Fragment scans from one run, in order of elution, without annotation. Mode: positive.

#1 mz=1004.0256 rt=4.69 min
mz:201.095 int:119
mz:389.131 int:166
mz:414.058 int:125
mz:417.012 int:145
mz:524.828 int:139
mz:542.071 int:131
mz:545.519 int:214
mz:558.794 int:139
mz:636.912 int:139
mz:657.693 int:123
mz:699.680 int:127
mz:710.786 int:152
mz:765.008 int:151
mz:785.391 int:143
mz:826.720 int:143
mz:828.783 int:154
mz:847.059 int:127
mz:882.055 int:145
mz:928.047 int:170
mz:943.988 int:1000
mz:944.996 int:341
mz:982.911 int:172

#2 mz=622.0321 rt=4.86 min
mz:178.127 int:74
mz:214.875 int:79
mz:214.906 int:81
mz:247.926 int:99
mz:262.850 int:76
mz:290.922 int:86
mz:306.022 int:103
mz:339.224 int:75
mz:347.109 int:98
mz:371.020 int:81
mz:371.135 int:82
mz:403.495 int:100
mz:448.978 int:84
mz:460.743 int:112
mz:464.361 int:108
mz:485.001 int:110
mz:497.427 int:74
mz:540.035 int:108
mz:541.295 int:123
mz:560.045 int:136
mz:584.970 int:75
mz:622.027 int:1000

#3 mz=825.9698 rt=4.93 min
mz:255.966 int:161
mz:276.949 int:141
mz:359.909 int:108
mz:361.933 int:135
mz:413.017 int:139
mz:427.875 int:132
mz:456.831 int:88
mz:538.041 int:114
mz:568.105 int:168
mz:605.354 int:144
mz:612.119 int:94
mz:655.011 int:148
mz:672.842 int:90
mz:690.878 int:99
mz:695.949 int:144
mz:726.956 int:121
mz:753.036 int:121
mz:768.023 int:107
mz:822.010 int:191
mz:822.998 int:108
mz:824.018 int:110
mz:825.968 int:1000

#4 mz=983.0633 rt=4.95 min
mz:233.961 int:130
mz:369.128 int:170
mz:442.424 int:185
mz:468.960 int:107
mz:483.906 int:128
mz:493.997 int:149
mz:662.094 int:126
mz:670.677 int:116
mz:716.932 int:111
mz:717.917 int:128
mz:731.086 int:120
mz:798.906 int:166
mz:818.322 int:130
mz:831.196 int:172
mz:833.468 int:263
mz:846.293 int:116
mz:853.272 int:191
mz:905.370 int:126
mz:922.021 int:1000
mz:923.017 int:294
mz:926.253 int:120
mz:945.003 int:107

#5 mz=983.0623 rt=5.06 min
mz:427.511 int:181
mz:464.025 int:128
mz:511.027 int:114
mz:534.913 int:153
mz:657.618 int:114
mz:666.815 int:151
mz:669.753 int:191
mz:677.873 int:216
mz:701.173 int:122
mz:726.504 int:132
mz:739.081 int:112
mz:793.884 int:143
mz:824.443 int:136
mz:826.057 int:128
mz:834.883 int:112
mz:872.862 int:116
mz:888.958 int:116
mz:922.010 int:1000
mz:923.013 int:297
mz:924.015 int:136
mz:943.994 int:167
mz:980.411 int:210

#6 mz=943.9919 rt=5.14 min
mz:179.103 int:96
mz:226.109 int:60
mz:309.123 int:43
mz:378.963 int:64
mz:406.864 int:83
mz:421.351 int:46
mz:439.358 int:57
mz:460.992 int:61
mz:480.475 int:48
mz:498.499 int:122
mz:506.024 int:68
mz:584.752 int:57
mz:596.785 int:78
mz:657.941 int:54
mz:658.610 int:65
mz:718.704 int:77
mz:795.057 int:45
mz:796.214 int:45
mz:868.328 int:67
mz:902.006 int:70
mz:925.425 int:55
mz:943.997 int:1000

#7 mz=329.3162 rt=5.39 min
mz:181.081 int:112
mz:205.013 int:129
mz:225.133 int:145
mz:231.003 int:98
mz:238.233 int:94
mz:244.970 int:109
mz:247.082 int:164
mz:256.062 int:65
mz:266.077 int:136
mz:273.898 int:103
mz:291.348 int:40
mz:293.231 int:55
mz:293.305 int:62
mz:294.277 int:1000
mz:294.829 int:71
mz:294.994 int:67
mz:295.286 int:163
mz:310.914 int:142
mz:311.306 int:483
mz:313.203 int:296
mz:329.317 int:459

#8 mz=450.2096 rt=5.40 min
mz:179.009 int:224
mz:188.143 int:542
mz:192.134 int:175
mz:210.122 int:207
mz:262.891 int:91
mz:269.017 int:152
mz:286.133 int:142
mz:293.143 int:99
mz:321.129 int:139
mz:325.083 int:106
mz:325.203 int:139
mz:330.169 int:491
mz:331.211 int:142
mz:340.129 int:125
mz:361.966 int:114
mz:390.187 int:1000
mz:391.186 int:508
mz:393.158 int:148
mz:429.128 int:93
mz:431.018 int:97
mz:439.910 int:114
mz:450.208 int:769

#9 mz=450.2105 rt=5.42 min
mz:186.134 int:46
mz:188.142 int:135
mz:190.147 int:67
mz:206.150 int:105
mz:237.857 int:48
mz:241.129 int:49
mz:255.873 int:64
mz:270.145 int:165
mz:275.093 int:47
mz:304.151 int:51
mz:309.217 int:68
mz:315.134 int:53
mz:320.956 int:45
mz:330.171 int:357
mz:339.214 int:44
mz:343.191 int:41
mz:390.185 int:1000
mz:391.202 int:76
mz:399.166 int:46
mz:404.236 int:64
mz:447.286 int:57
mz:450.213 int:307

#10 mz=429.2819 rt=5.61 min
mz:194.859 int:147
mz:213.887 int:139
mz:215.928 int:135
mz:241.006 int:172
mz:245.963 int:157
mz:257.138 int:55
mz:265.831 int:235
mz:285.179 int:117
mz:313.179 int:68
mz:318.173 int:131
mz:330.834 int:102
mz:331.220 int:196
mz:387.235 int:335
mz:388.239 int:106
mz:395.057 int:112
mz:395.918 int:61
mz:429.282 int:1000

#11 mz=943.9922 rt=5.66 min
mz:337.265 int:61
mz:356.762 int:80
mz:376.974 int:117
mz:384.854 int:66
mz:398.835 int:83
mz:408.047 int:64
mz:552.354 int:86
mz:622.199 int:87
mz:627.252 int:110
mz:638.471 int:58
mz:642.594 int:63
mz:651.117 int:71
mz:695.001 int:119
mz:695.261 int:82
mz:702.130 int:58
mz:792.716 int:76
mz:812.912 int:81
mz:862.823 int:64
mz:881.053 int:74
mz:901.990 int:111
mz:929.622 int:75
mz:943.997 int:1000

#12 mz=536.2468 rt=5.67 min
mz:214.157 int:153
mz:215.162 int:118
mz:220.142 int:113
mz:236.142 int:167
mz:255.158 int:73
mz:288.922 int:90
mz:297.157 int:80
mz:314.933 int:71
mz:356.186 int:229
mz:388.902 int:100
mz:401.701 int:102
mz:416.208 int:592
mz:417.213 int:212
mz:436.859 int:85
mz:447.194 int:72
mz:456.220 int:87
mz:474.251 int:88
mz:476.232 int:1000
mz:477.230 int:353
mz:478.256 int:96
mz:512.714 int:79
mz:536.253 int:496

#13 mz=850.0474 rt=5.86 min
mz:281.134 int:28
mz:339.082 int:32
mz:344.978 int:31
mz:390.019 int:35
mz:400.183 int:31
mz:437.193 int:248
mz:439.199 int:30
mz:450.748 int:33
mz:516.894 int:34
mz:541.450 int:45
mz:543.951 int:30
mz:552.749 int:42
mz:570.968 int:37
mz:590.785 int:35
mz:608.357 int:43
mz:661.425 int:53
mz:675.974 int:30
mz:684.923 int:31
mz:807.999 int:1000
mz:808.117 int:32
mz:808.999 int:123
mz:809.997 int:38

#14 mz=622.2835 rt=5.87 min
mz:196.130 int:88
mz:240.175 int:183
mz:241.171 int:98
mz:245.149 int:80
mz:268.833 int:96
mz:282.179 int:94
mz:305.135 int:88
mz:318.209 int:151
mz:322.184 int:97
mz:341.189 int:84
mz:382.199 int:317
mz:385.963 int:99
mz:432.108 int:79
mz:442.229 int:192
mz:445.148 int:76
mz:502.230 int:324
mz:503.240 int:111
mz:518.230 int:83
mz:562.259 int:804
mz:563.268 int:547
mz:564.272 int:102
mz:622.281 int:1000

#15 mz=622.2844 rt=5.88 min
mz:211.150 int:118
mz:213.163 int:61
mz:240.179 int:215
mz:273.100 int:106
mz:280.170 int:85
mz:303.116 int:64
mz:305.927 int:62
mz:324.991 int:57
mz:349.873 int:64
mz:382.195 int:119
mz:411.993 int:57
mz:420.083 int:61
mz:421.043 int:57
mz:443.217 int:158
mz:456.005 int:78
mz:458.257 int:69
mz:502.228 int:70
mz:503.251 int:110
mz:562.262 int:1000
mz:563.264 int:252
mz:564.281 int:63
mz:622.291 int:793

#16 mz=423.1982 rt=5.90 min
mz:228.913 int:55
mz:229.069 int:73
mz:233.111 int:63
mz:240.173 int:46
mz:269.023 int:82
mz:283.111 int:76
mz:290.902 int:75
mz:292.970 int:63
mz:298.861 int:88
mz:311.076 int:101
mz:312.782 int:87
mz:324.255 int:110
mz:326.999 int:94
mz:347.994 int:58
mz:357.223 int:55
mz:366.072 int:68
mz:370.163 int:54
mz:390.958 int:56
mz:423.199 int:1000

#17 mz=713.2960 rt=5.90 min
mz:232.058 int:191
mz:262.932 int:160
mz:271.172 int:201
mz:272.174 int:109
mz:347.079 int:113
mz:357.236 int:117
mz:381.880 int:153
mz:403.016 int:107
mz:437.194 int:116
mz:442.433 int:113
mz:507.071 int:115
mz:515.015 int:109
mz:520.366 int:178
mz:536.241 int:117
mz:545.965 int:119
mz:593.266 int:320
mz:593.541 int:134
mz:594.266 int:238
mz:653.285 int:1000
mz:654.280 int:379
mz:655.327 int:122
mz:713.305 int:606

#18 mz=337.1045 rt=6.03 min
mz:202.840 int:126
mz:224.124 int:167
mz:233.935 int:205
mz:239.007 int:129
mz:242.894 int:93
mz:256.268 int:372
mz:275.160 int:128
mz:285.063 int:98
mz:289.842 int:78
mz:297.055 int:129
mz:298.181 int:167
mz:318.071 int:114
mz:335.205 int:75
mz:337.105 int:1000

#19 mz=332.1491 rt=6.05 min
mz:229.024 int:66
mz:242.047 int:196
mz:242.257 int:345
mz:249.046 int:715
mz:249.098 int:91
mz:258.082 int:187
mz:267.052 int:1000
mz:268.261 int:491
mz:269.267 int:673
mz:270.264 int:84
mz:286.074 int:142
mz:291.103 int:73
mz:297.183 int:201
mz:301.040 int:137
mz:312.194 int:100
mz:319.040 int:169

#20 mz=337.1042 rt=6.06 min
mz:186.997 int:56
mz:199.872 int:18
mz:215.238 int:71
mz:221.006 int:53
mz:243.943 int:50
mz:244.223 int:68
mz:250.048 int:47
mz:256.264 int:192
mz:257.262 int:88
mz:284.957 int:53
mz:295.237 int:42
mz:308.943 int:43
mz:337.105 int:1000

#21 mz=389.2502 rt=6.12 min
mz:187.023 int:124
mz:274.894 int:156
mz:279.006 int:109
mz:282.927 int:49
mz:313.203 int:97
mz:336.226 int:106
mz:342.127 int:76
mz:354.220 int:222
mz:364.212 int:100
mz:369.104 int:115
mz:371.051 int:82
mz:372.248 int:73
mz:387.236 int:66
mz:389.252 int:1000

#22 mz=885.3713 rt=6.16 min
mz:171.121 int:113
mz:178.950 int:85
mz:298.275 int:110
mz:302.095 int:73
mz:325.920 int:109
mz:326.849 int:96
mz:334.994 int:87
mz:384.216 int:155
mz:389.150 int:76
mz:444.250 int:94
mz:541.795 int:77
mz:577.539 int:121
mz:607.220 int:72
mz:650.125 int:93
mz:767.366 int:78
mz:787.486 int:95
mz:796.994 int:85
mz:825.355 int:315
mz:826.327 int:116
mz:843.971 int:115
mz:847.049 int:79
mz:885.374 int:1000

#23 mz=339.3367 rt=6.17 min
mz:175.149 int:127
mz:219.214 int:177
mz:240.927 int:72
mz:254.247 int:146
mz:255.258 int:81
mz:256.262 int:262
mz:261.186 int:151
mz:266.250 int:202
mz:267.242 int:41
mz:280.269 int:89
mz:280.292 int:117
mz:284.287 int:104
mz:308.945 int:88
mz:319.201 int:74
mz:321.204 int:91
mz:322.310 int:1000
mz:323.313 int:402
mz:339.337 int:943

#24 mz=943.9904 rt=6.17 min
mz:342.242 int:107
mz:381.263 int:101
mz:424.473 int:101
mz:485.997 int:93
mz:516.161 int:124
mz:525.213 int:103
mz:542.376 int:107
mz:599.034 int:93
mz:618.317 int:90
mz:625.566 int:104
mz:643.395 int:96
mz:655.098 int:140
mz:670.996 int:96
mz:680.029 int:90
mz:689.322 int:92
mz:697.289 int:94
mz:721.888 int:94
mz:749.274 int:107
mz:790.022 int:94
mz:864.709 int:143
mz:880.307 int:101
mz:943.987 int:1000

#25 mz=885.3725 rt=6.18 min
mz:221.125 int:108
mz:345.202 int:106
mz:384.236 int:92
mz:430.088 int:114
mz:485.481 int:106
mz:549.015 int:104
mz:563.495 int:96
mz:587.274 int:102
mz:588.108 int:93
mz:588.407 int:104
mz:679.131 int:103
mz:679.271 int:98
mz:693.232 int:137
mz:705.302 int:145
mz:765.337 int:181
mz:766.369 int:116
mz:782.997 int:101
mz:825.340 int:203
mz:825.387 int:117
mz:826.353 int:302
mz:843.967 int:107
mz:885.383 int:1000

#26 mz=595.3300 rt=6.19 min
mz:252.269 int:88
mz:275.143 int:48
mz:295.119 int:46
mz:299.281 int:48
mz:301.178 int:54
mz:317.143 int:528
mz:317.197 int:48
mz:318.149 int:79
mz:323.130 int:57
mz:335.153 int:1000
mz:336.157 int:467
mz:337.157 int:87
mz:353.164 int:923
mz:354.167 int:321
mz:385.143 int:68
mz:411.198 int:49
mz:483.211 int:48
mz:503.239 int:55
mz:539.267 int:149
mz:540.262 int:59
mz:558.151 int:48
mz:595.336 int:187

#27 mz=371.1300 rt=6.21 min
mz:176.061 int:89
mz:227.051 int:69
mz:229.068 int:73
mz:230.912 int:100
mz:238.233 int:66
mz:245.223 int:67
mz:252.240 int:79
mz:277.102 int:100
mz:278.102 int:105
mz:290.208 int:99
mz:300.264 int:85
mz:313.125 int:77
mz:317.143 int:287
mz:317.193 int:71
mz:319.152 int:124
mz:329.193 int:96
mz:334.305 int:190
mz:335.151 int:1000
mz:340.318 int:100
mz:353.161 int:706
mz:354.161 int:197
mz:355.165 int:97

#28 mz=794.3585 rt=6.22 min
mz:292.203 int:135
mz:293.211 int:80
mz:352.225 int:95
mz:395.070 int:38
mz:434.241 int:51
mz:485.101 int:49
mz:568.411 int:35
mz:600.984 int:34
mz:614.287 int:43
mz:617.300 int:41
mz:642.961 int:33
mz:674.324 int:83
mz:675.312 int:53
mz:677.280 int:38
mz:727.097 int:35
mz:734.333 int:341
mz:734.485 int:42
mz:735.335 int:72
mz:736.348 int:65
mz:759.080 int:43
mz:792.596 int:33
mz:794.356 int:1000

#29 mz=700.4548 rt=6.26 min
mz:234.909 int:102
mz:238.930 int:102
mz:266.188 int:145
mz:297.216 int:91
mz:366.948 int:97
mz:428.675 int:130
mz:496.312 int:102
mz:497.256 int:128
mz:505.200 int:106
mz:532.835 int:104
mz:541.036 int:99
mz:545.386 int:101
mz:548.973 int:114
mz:561.486 int:125
mz:562.205 int:146
mz:588.382 int:193
mz:605.395 int:125
mz:664.427 int:261
mz:665.424 int:144
mz:681.196 int:127
mz:682.437 int:1000
mz:683.443 int:302

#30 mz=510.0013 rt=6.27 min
mz:209.119 int:426
mz:214.998 int:534
mz:236.933 int:588
mz:306.876 int:514
mz:308.757 int:412
mz:308.915 int:527
mz:321.173 int:757
mz:330.044 int:541
mz:366.810 int:372
mz:393.104 int:547
mz:405.500 int:588
mz:407.058 int:358
mz:407.850 int:365
mz:413.946 int:453
mz:424.461 int:622
mz:429.273 int:432
mz:429.997 int:527
mz:442.493 int:534
mz:452.004 int:1000
mz:473.204 int:372
mz:474.914 int:344
mz:498.497 int:683

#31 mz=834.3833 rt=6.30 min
mz:240.138 int:110
mz:292.203 int:92
mz:317.194 int:84
mz:429.004 int:96
mz:460.827 int:97
mz:505.718 int:94
mz:530.320 int:111
mz:540.999 int:88
mz:594.009 int:123
mz:601.922 int:123
mz:680.455 int:106
mz:689.960 int:97
mz:714.348 int:246
mz:717.011 int:83
mz:720.043 int:105
mz:722.714 int:87
mz:743.122 int:93
mz:771.000 int:93
mz:774.364 int:294
mz:776.378 int:212
mz:807.987 int:387
mz:834.387 int:1000

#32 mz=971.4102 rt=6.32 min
mz:185.058 int:153
mz:203.083 int:199
mz:276.202 int:166
mz:318.010 int:153
mz:332.155 int:89
mz:334.921 int:163
mz:350.215 int:107
mz:439.110 int:124
mz:581.196 int:136
mz:603.896 int:89
mz:630.779 int:100
mz:743.271 int:97
mz:745.467 int:146
mz:745.818 int:125
mz:789.952 int:89
mz:851.354 int:243
mz:854.929 int:85
mz:860.194 int:121
mz:893.198 int:89
mz:909.365 int:98
mz:911.384 int:477
mz:971.405 int:1000

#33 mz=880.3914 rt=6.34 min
mz:226.819 int:62
mz:233.129 int:61
mz:243.137 int:50
mz:258.941 int:81
mz:289.952 int:56
mz:299.256 int:59
mz:318.212 int:74
mz:328.953 int:61
mz:362.922 int:80
mz:369.657 int:79
mz:378.264 int:53
mz:397.136 int:54
mz:469.972 int:50
mz:487.165 int:57
mz:510.942 int:61
mz:557.324 int:80
mz:648.710 int:52
mz:682.258 int:80
mz:820.373 int:523
mz:821.383 int:132
mz:822.389 int:50
mz:880.397 int:1000

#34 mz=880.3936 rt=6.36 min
mz:272.900 int:57
mz:279.914 int:51
mz:295.963 int:65
mz:370.426 int:67
mz:379.242 int:100
mz:398.991 int:62
mz:438.268 int:61
mz:466.957 int:58
mz:534.836 int:51
mz:560.877 int:55
mz:575.056 int:51
mz:602.189 int:53
mz:696.633 int:65
mz:712.004 int:50
mz:760.337 int:109
mz:761.358 int:57
mz:763.183 int:70
mz:807.997 int:72
mz:820.370 int:327
mz:821.375 int:135
mz:845.408 int:51
mz:880.397 int:1000

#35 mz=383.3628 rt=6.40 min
mz:193.961 int:130
mz:204.090 int:43
mz:225.009 int:96
mz:236.195 int:112
mz:254.248 int:99
mz:263.247 int:73
mz:305.138 int:81
mz:308.750 int:43
mz:310.275 int:107
mz:320.332 int:289
mz:322.212 int:84
mz:325.168 int:74
mz:326.271 int:78
mz:331.350 int:40
mz:339.227 int:65
mz:347.332 int:59
mz:348.338 int:117
mz:366.341 int:342
mz:367.342 int:151
mz:383.358 int:1000

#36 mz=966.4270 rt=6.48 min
mz:221.131 int:103
mz:406.870 int:92
mz:481.427 int:73
mz:489.262 int:89
mz:490.089 int:97
mz:511.940 int:79
mz:559.320 int:101
mz:572.433 int:92
mz:743.037 int:78
mz:754.031 int:101
mz:769.557 int:86
mz:773.701 int:89
mz:810.884 int:81
mz:826.023 int:77
mz:830.900 int:85
mz:845.027 int:89
mz:857.011 int:86
mz:906.417 int:194
mz:907.406 int:191
mz:911.380 int:85
mz:921.992 int:98
mz:966.425 int:1000

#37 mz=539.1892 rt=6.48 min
mz:181.069 int:97
mz:223.154 int:182
mz:238.098 int:114
mz:239.079 int:101
mz:270.835 int:106
mz:295.112 int:91
mz:302.065 int:119
mz:305.024 int:104
mz:322.979 int:148
mz:373.222 int:134
mz:382.901 int:97
mz:393.237 int:153
mz:405.166 int:106
mz:411.192 int:121
mz:413.141 int:128
mz:415.156 int:155
mz:432.194 int:163
mz:449.198 int:182
mz:481.229 int:84
mz:537.320 int:92
mz:537.376 int:145
mz:539.189 int:1000

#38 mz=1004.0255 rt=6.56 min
mz:193.103 int:187
mz:401.222 int:198
mz:419.018 int:135
mz:504.308 int:123
mz:509.723 int:110
mz:592.872 int:129
mz:604.823 int:115
mz:619.596 int:129
mz:642.018 int:133
mz:722.956 int:187
mz:743.847 int:112
mz:756.176 int:115
mz:811.000 int:146
mz:818.363 int:113
mz:822.914 int:112
mz:824.902 int:112
mz:876.288 int:171
mz:938.297 int:185
mz:943.986 int:1000
mz:946.438 int:127
mz:947.457 int:215
mz:966.567 int:135

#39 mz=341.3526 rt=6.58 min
mz:198.953 int:112
mz:228.119 int:117
mz:246.941 int:51
mz:250.964 int:72
mz:253.035 int:142
mz:256.260 int:326
mz:257.265 int:133
mz:313.200 int:76
mz:324.326 int:1000
mz:325.332 int:93
mz:327.195 int:140
mz:331.205 int:80
mz:341.355 int:569

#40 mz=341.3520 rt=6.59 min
mz:220.914 int:30
mz:239.238 int:150
mz:241.116 int:26
mz:249.909 int:32
mz:256.261 int:216
mz:257.268 int:94
mz:262.153 int:23
mz:267.189 int:39
mz:269.918 int:30
mz:270.043 int:25
mz:280.312 int:24
mz:285.125 int:38
mz:295.200 int:35
mz:295.271 int:39
mz:321.224 int:39
mz:322.312 int:28
mz:324.325 int:1000
mz:325.327 int:348
mz:326.337 int:35
mz:331.213 int:35
mz:341.354 int:597

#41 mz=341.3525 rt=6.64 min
mz:203.044 int:25
mz:210.849 int:31
mz:221.228 int:25
mz:223.154 int:28
mz:225.202 int:38
mz:238.971 int:25
mz:239.240 int:92
mz:240.231 int:92
mz:245.066 int:27
mz:252.114 int:26
mz:256.261 int:210
mz:257.264 int:43
mz:262.082 int:32
mz:264.917 int:21
mz:268.268 int:25
mz:296.311 int:22
mz:298.091 int:46
mz:316.106 int:41
mz:324.325 int:1000
mz:325.331 int:407
mz:326.339 int:25
mz:341.354 int:631

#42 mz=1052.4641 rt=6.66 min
mz:205.104 int:146
mz:267.114 int:106
mz:273.169 int:138
mz:355.132 int:111
mz:376.242 int:156
mz:461.224 int:96
mz:469.179 int:101
mz:487.674 int:106
mz:523.033 int:104
mz:525.836 int:101
mz:530.872 int:101
mz:576.870 int:187
mz:584.231 int:101
mz:653.801 int:123
mz:802.600 int:102
mz:894.463 int:121
mz:921.991 int:115
mz:922.025 int:112
mz:948.518 int:99
mz:988.489 int:105
mz:992.442 int:192
mz:1052.475 int:1000

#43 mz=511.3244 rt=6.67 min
mz:186.090 int:155
mz:229.951 int:142
mz:267.153 int:1000
mz:269.791 int:46
mz:280.966 int:88
mz:306.909 int:94
mz:317.245 int:92
mz:323.083 int:104
mz:324.331 int:105
mz:333.145 int:100
mz:334.785 int:81
mz:341.235 int:78
mz:419.087 int:124
mz:420.826 int:53
mz:421.864 int:51
mz:429.305 int:81
mz:430.332 int:95
mz:431.108 int:79
mz:440.932 int:79
mz:508.889 int:77
mz:509.319 int:82

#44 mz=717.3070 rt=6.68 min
mz:205.101 int:76
mz:247.133 int:78
mz:275.184 int:126
mz:276.194 int:122
mz:320.934 int:75
mz:336.223 int:101
mz:347.001 int:80
mz:379.160 int:81
mz:383.680 int:145
mz:431.973 int:83
mz:457.189 int:91
mz:460.288 int:115
mz:513.238 int:111
mz:514.656 int:79
mz:539.263 int:84
mz:597.267 int:276
mz:627.057 int:80
mz:657.300 int:401
mz:658.299 int:118
mz:659.290 int:106
mz:704.356 int:99
mz:717.306 int:1000

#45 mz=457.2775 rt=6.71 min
mz:175.079 int:148
mz:192.977 int:170
mz:246.898 int:123
mz:331.211 int:93
mz:334.960 int:96
mz:343.202 int:108
mz:368.854 int:90
mz:369.227 int:77
mz:377.196 int:92
mz:378.214 int:110
mz:378.355 int:75
mz:380.964 int:137
mz:397.871 int:93
mz:400.882 int:63
mz:437.084 int:99
mz:457.272 int:1000

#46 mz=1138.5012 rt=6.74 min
mz:274.223 int:131
mz:311.251 int:166
mz:317.045 int:210
mz:337.126 int:157
mz:377.182 int:166
mz:408.690 int:119
mz:423.193 int:163
mz:549.477 int:233
mz:552.282 int:135
mz:563.503 int:371
mz:571.178 int:135
mz:578.515 int:138
mz:589.183 int:114
mz:593.558 int:196
mz:659.314 int:150
mz:708.115 int:124
mz:777.829 int:121
mz:828.178 int:128
mz:911.422 int:173
mz:943.983 int:189
mz:1007.340 int:131
mz:1138.500 int:1000

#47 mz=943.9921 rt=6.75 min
mz:218.109 int:172
mz:283.283 int:141
mz:367.147 int:129
mz:377.172 int:151
mz:377.217 int:123
mz:417.067 int:129
mz:443.194 int:134
mz:450.732 int:123
mz:489.057 int:127
mz:519.306 int:155
mz:627.765 int:155
mz:636.833 int:136
mz:654.913 int:164
mz:684.639 int:134
mz:701.358 int:153
mz:724.961 int:134
mz:730.260 int:141
mz:759.312 int:130
mz:853.249 int:174
mz:923.015 int:132
mz:942.060 int:141
mz:943.988 int:1000

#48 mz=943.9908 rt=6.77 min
mz:249.087 int:108
mz:271.038 int:103
mz:278.968 int:105
mz:339.223 int:97
mz:362.840 int:86
mz:365.136 int:137
mz:369.151 int:88
mz:369.377 int:104
mz:379.062 int:114
mz:403.470 int:114
mz:450.078 int:92
mz:451.995 int:82
mz:453.185 int:118
mz:464.838 int:144
mz:473.033 int:117
mz:478.950 int:85
mz:682.660 int:95
mz:736.953 int:88
mz:780.177 int:133
mz:896.515 int:123
mz:938.497 int:92
mz:943.986 int:1000

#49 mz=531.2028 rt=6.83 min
mz:234.143 int:101
mz:244.131 int:72
mz:285.099 int:167
mz:286.109 int:101
mz:303.116 int:161
mz:305.980 int:70
mz:352.289 int:72
mz:355.130 int:73
mz:371.247 int:74
mz:383.258 int:98
mz:405.203 int:77
mz:413.151 int:421
mz:414.158 int:113
mz:421.243 int:72
mz:439.765 int:92
mz:488.936 int:78
mz:489.936 int:84
mz:495.226 int:695
mz:496.225 int:237
mz:497.242 int:78
mz:515.255 int:101
mz:531.203 int:1000

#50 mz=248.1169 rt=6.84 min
mz:186.017 int:900
mz:202.080 int:580
mz:221.043 int:1000

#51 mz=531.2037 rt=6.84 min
mz:206.133 int:116
mz:217.122 int:79
mz:262.141 int:118
mz:285.097 int:93
mz:286.104 int:99
mz:298.163 int:97
mz:303.111 int:250
mz:332.268 int:82
mz:365.143 int:115
mz:413.144 int:402
mz:415.156 int:126
mz:422.179 int:79
mz:431.146 int:110
mz:441.280 int:143
mz:474.272 int:111
mz:477.205 int:89
mz:480.483 int:80
mz:495.224 int:980
mz:496.222 int:131
mz:497.229 int:82
mz:497.280 int:97
mz:531.202 int:1000

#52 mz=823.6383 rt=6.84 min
mz:192.142 int:37
mz:313.075 int:35
mz:350.345 int:69
mz:351.345 int:71
mz:360.836 int:36
mz:365.143 int:66
mz:367.366 int:1000
mz:368.366 int:209
mz:369.373 int:89
mz:421.236 int:67
mz:463.432 int:61
mz:468.727 int:42
mz:479.067 int:41
mz:479.265 int:137
mz:480.259 int:35
mz:497.092 int:38
mz:519.987 int:42
mz:531.210 int:96
mz:548.993 int:56
mz:641.103 int:68
mz:746.676 int:41
mz:822.009 int:124

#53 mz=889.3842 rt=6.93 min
mz:318.189 int:141
mz:367.366 int:155
mz:404.828 int:147
mz:429.120 int:147
mz:493.971 int:129
mz:508.699 int:138
mz:520.279 int:134
mz:574.169 int:138
mz:638.998 int:134
mz:690.780 int:173
mz:690.851 int:158
mz:739.072 int:138
mz:759.470 int:190
mz:769.333 int:147
mz:769.372 int:298
mz:777.062 int:177
mz:785.949 int:171
mz:815.399 int:205
mz:829.372 int:348
mz:829.528 int:132
mz:830.356 int:281
mz:889.379 int:1000

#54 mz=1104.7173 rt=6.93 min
mz:244.098 int:89
mz:299.254 int:99
mz:335.092 int:106
mz:442.397 int:86
mz:538.512 int:94
mz:659.547 int:86
mz:664.626 int:91
mz:674.500 int:80
mz:680.642 int:83
mz:682.630 int:1000
mz:682.705 int:119
mz:683.638 int:641
mz:684.649 int:90
mz:686.634 int:102
mz:729.848 int:90
mz:791.949 int:81
mz:850.005 int:81
mz:894.334 int:85
mz:895.866 int:81
mz:943.970 int:86
mz:985.977 int:112
mz:1051.316 int:81

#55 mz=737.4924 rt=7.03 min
mz:202.166 int:140
mz:223.096 int:64
mz:263.226 int:55
mz:268.115 int:86
mz:300.901 int:62
mz:353.219 int:78
mz:365.149 int:69
mz:380.238 int:1000
mz:381.241 int:277
mz:382.244 int:132
mz:386.194 int:66
mz:414.202 int:69
mz:428.954 int:69
mz:451.166 int:71
mz:482.232 int:78
mz:489.076 int:55
mz:503.289 int:63
mz:531.920 int:73
mz:547.549 int:83
mz:591.265 int:70
mz:602.945 int:61
mz:619.030 int:83

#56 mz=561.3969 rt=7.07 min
mz:200.856 int:128
mz:237.039 int:90
mz:247.135 int:54
mz:257.975 int:76
mz:290.935 int:152
mz:297.070 int:124
mz:321.164 int:81
mz:334.967 int:115
mz:335.123 int:81
mz:341.067 int:92
mz:342.755 int:95
mz:355.200 int:123
mz:367.200 int:71
mz:396.067 int:95
mz:401.266 int:86
mz:404.173 int:71
mz:435.317 int:75
mz:447.224 int:59
mz:452.989 int:80
mz:457.159 int:57
mz:463.093 int:114
mz:561.394 int:1000

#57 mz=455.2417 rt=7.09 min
mz:190.159 int:92
mz:200.091 int:171
mz:217.069 int:77
mz:241.172 int:63
mz:254.122 int:67
mz:268.243 int:114
mz:270.098 int:72
mz:311.133 int:88
mz:316.008 int:89
mz:338.151 int:66
mz:341.349 int:87
mz:346.940 int:55
mz:350.129 int:72
mz:370.215 int:58
mz:373.318 int:54
mz:394.377 int:88
mz:394.975 int:73
mz:437.227 int:58
mz:438.262 int:44
mz:452.368 int:55
mz:453.228 int:74
mz:455.237 int:1000

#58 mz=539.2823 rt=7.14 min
mz:165.095 int:94
mz:183.101 int:207
mz:198.135 int:94
mz:201.114 int:147
mz:211.149 int:61
mz:225.109 int:1000
mz:226.115 int:171
mz:243.120 int:102
mz:244.131 int:131
mz:249.183 int:72
mz:265.087 int:80
mz:272.128 int:63
mz:317.075 int:89
mz:337.052 int:82
mz:367.140 int:333
mz:377.978 int:78
mz:385.134 int:73
mz:439.259 int:63
mz:469.116 int:75
mz:479.264 int:146
mz:480.470 int:67
mz:539.276 int:235

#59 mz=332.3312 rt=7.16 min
mz:197.050 int:40
mz:238.924 int:51
mz:240.268 int:1000
mz:240.789 int:51
mz:241.155 int:84
mz:241.273 int:769
mz:255.988 int:65
mz:263.182 int:150
mz:274.205 int:71
mz:278.879 int:92
mz:291.250 int:139
mz:313.208 int:173
mz:317.394 int:75
mz:330.194 int:140
mz:332.328 int:750

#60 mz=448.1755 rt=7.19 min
mz:173.131 int:130
mz:215.180 int:106
mz:228.114 int:185
mz:263.121 int:146
mz:267.075 int:105
mz:275.105 int:118
mz:290.986 int:91
mz:296.869 int:108
mz:323.160 int:102
mz:329.228 int:86
mz:340.907 int:117
mz:341.353 int:88
mz:359.019 int:88
mz:367.150 int:108
mz:393.246 int:99
mz:404.181 int:197
mz:404.208 int:167
mz:405.203 int:129
mz:409.218 int:103
mz:414.126 int:95
mz:433.135 int:142
mz:448.176 int:1000

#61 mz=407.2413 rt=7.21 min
mz:185.131 int:57
mz:195.103 int:54
mz:201.041 int:32
mz:222.025 int:35
mz:235.092 int:289
mz:251.062 int:31
mz:257.075 int:72
mz:284.999 int:30
mz:295.120 int:185
mz:295.189 int:31
mz:296.118 int:70
mz:311.111 int:36
mz:319.195 int:45
mz:322.240 int:61
mz:343.139 int:43
mz:347.219 int:505
mz:348.219 int:166
mz:348.335 int:36
mz:349.227 int:46
mz:393.193 int:34
mz:405.222 int:43
mz:407.243 int:1000

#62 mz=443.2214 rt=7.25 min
mz:181.117 int:176
mz:234.112 int:322
mz:272.059 int:385
mz:289.006 int:366
mz:312.115 int:239
mz:313.114 int:415
mz:339.237 int:390
mz:343.171 int:381
mz:357.176 int:449
mz:361.136 int:278
mz:361.217 int:307
mz:364.189 int:219
mz:369.187 int:327
mz:384.207 int:151
mz:387.386 int:361
mz:394.188 int:263
mz:399.003 int:283
mz:400.017 int:356
mz:411.163 int:575
mz:421.202 int:346
mz:441.072 int:127
mz:441.263 int:1000

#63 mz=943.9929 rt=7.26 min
mz:282.267 int:140
mz:306.974 int:162
mz:356.979 int:186
mz:381.380 int:138
mz:382.387 int:136
mz:397.164 int:144
mz:433.126 int:202
mz:498.108 int:136
mz:538.919 int:172
mz:549.489 int:136
mz:555.812 int:186
mz:573.172 int:154
mz:654.290 int:162
mz:682.630 int:229
mz:743.133 int:160
mz:755.412 int:162
mz:800.292 int:158
mz:848.419 int:144
mz:864.723 int:166
mz:884.841 int:162
mz:901.998 int:178
mz:943.990 int:1000

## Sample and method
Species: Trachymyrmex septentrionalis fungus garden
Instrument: maXis
Extract: dichloromethane/methanol
Method: C18 reversed phase, ESI, maXis Q-TOF
Material: fungus garden
Project: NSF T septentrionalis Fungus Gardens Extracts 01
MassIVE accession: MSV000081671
